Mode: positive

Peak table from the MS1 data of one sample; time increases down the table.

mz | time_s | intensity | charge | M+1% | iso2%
393.295 | 968 | 1.1e1 | - | - | -
503.425 | 968 | 9.1e0 | - | - | -
636.638 | 968 | 3.6e1 | - | - | -
701.664 | 968 | 7.1e0 | - | - | -
622.631 | 969 | 3.4e1 | - | - | -
310.312 | 969 | 2.8e1 | - | - | -
586.551 | 969 | 2.3e1 | - | - | -
339.352 | 969 | 2.2e1 | - | - | -
593.586 | 969 | 2.2e1 | - | - | -
110.020 | 969 | 2.1e1 | - | - | -
284.917 | 969 | 1.9e1 | - | - | -
532.488 | 969 | 1.4e1 | - | - | -
102.130 | 969 | 3.0e1 | - | - | -
186.989 | 969 | 2.6e1 | - | - | -
565.555 | 969 | 2.2e1 | - | - | -
639.667 | 969 | 1.3e1 | - | - | -
165.995 | 969 | 9.1e0 | - | - | -
620.607 | 970 | 3.3e1 | - | - | -
596.613 | 970 | 3.2e1 | - | - | -
660.638 | 970 | 2.7e1 | - | - | -
623.626 | 970 | 1.8e1 | - | - | -
583.613 | 970 | 1.4e1 | - | - | -
518.460 | 970 | 1.2e1 | - | - | -
113.961 | 970 | 8.1e0 | - | - | -
137.968 | 970 | 6.1e0 | - | - | -
103.958 | 970 | 2.8e1 | - | - | -
273.162 | 970 | 2.0e1 | - | - | -
546.493 | 970 | 1.6e1 | - | - | -
110.017 | 970 | 1.6e1 | - | - | -
391.293 | 970 | 1.2e1 | - | - | -
625.652 | 970 | 1.1e1 | - | - | -
608.615 | 971 | 3.3e1 | - | - | -
525.525 | 971 | 1.8e1 | - | - | -
549.534 | 971 | 1.7e1 | - | - | -
600.566 | 971 | 1.5e1 | - | - | -
589.552 | 971 | 1.3e1 | - | - | -
545.478 | 971 | 8.9e0 | - | - | -
630.598 | 972 | 2.5e1 | - | - | -
112.520 | 972 | 2.3e1 | - | - | -
572.514 | 972 | 1.4e1 | - | - | -
105.955 | 972 | 1.1e1 | - | - | -
454.779 | 972 | 8.1e0 | - | - | -
682.614 | 972 | 5.1e0 | - | - | -
591.567 | 972 | 1.9e1 | - | - | -
101.509 | 972 | 1.4e1 | - | - | -
170.102 | 972 | 1.2e1 | - | - | -
567.431 | 973 | 4.1e0 | - | - | -
576.551 | 973 | 3.1e1 | - | - | -
245.882 | 973 | 2.1e1 | - | - | -
650.670 | 973 | 1.9e1 | - | - | -
542.563 | 973 | 1.7e1 | - | - | -
157.085 | 973 | 1.0e1 | - | - | -
562.532 | 974 | 2.8e1 | - | - | -
406.328 | 974 | 2.5e1 | - | - | -
549.527 | 974 | 1.5e1 | - | - | -
535.494 | 974 | 1.2e1 | - | - | -
579.565 | 974 | 2.7e1 | - | - | -
508.490 | 974 | 1.6e1 | - | - | -
555.563 | 974 | 1.3e1 | - | - | -
112.111 | 974 | 9.2e0 | - | - | -
112.088 | 974 | 8.7e0 | - | - | -
592.576 | 975 | 3.3e1 | - | - | -
575.543 | 975 | 1.4e1 | - | - | -
284.915 | 975 | 2.1e1 | - | - | -
637.145 | 975 | 1.8e1 | - | - | -
443.349 | 975 | 1.4e1 | - | - | -
136.022 | 975 | 1.3e1 | - | - | -
171.152 | 975 | 1.1e1 | - | - | -
399.323 | 975 | 1.1e1 | - | - | -
114.015 | 975 | 7.1e0 | - | - | -
620.622 | 976 | 3.6e1 | - | - | -
182.195 | 976 | 2.1e1 | - | - | -
617.598 | 976 | 1.1e1 | - | - | -
590.555 | 976 | 3.6e1 | - | - | -
223.994 | 976 | 3.1e1 | - | - | -
532.489 | 976 | 1.5e1 | - | - | -
512.516 | 976 | 1.5e1 | - | - | -
538.533 | 977 | 3.1e1 | - | - | -
215.123 | 977 | 1.5e1 | - | - | -
498.504 | 977 | 1.4e1 | - | - | -
229.141 | 977 | 1.4e1 | - | - | -
165.994 | 977 | 6.4e0 | - | - | -
582.606 | 977 | 2.9e1 | - | - | -
607.610 | 977 | 1.9e1 | - | - | -
593.576 | 978 | 2.1e1 | - | - | -
605.588 | 978 | 1.8e1 | - | - | -
520.484 | 978 | 1.3e1 | - | - | -
273.170 | 978 | 2.3e1 | - | - | -
602.570 | 978 | 2.3e1 | - | - | -
496.482 | 978 | 2.0e1 | - | - | -
149.022 | 978 | 7.8e0 | - | - | -
136.019 | 979 | 1.4e1 | - | - | -
622.620 | 979 | 3.5e1 | - | - | -
186.989 | 979 | 2.1e1 | - | - | -
355.297 | 979 | 1.0e1 | - | - | -
608.622 | 980 | 3.4e1 | - | - | -
610.628 | 980 | 2.8e1 | - | - | -
406.333 | 980 | 2.0e1 | - | - | -
484.485 | 980 | 1.3e1 | - | - | -
571.468 | 980 | 1.0e1 | - | - | -
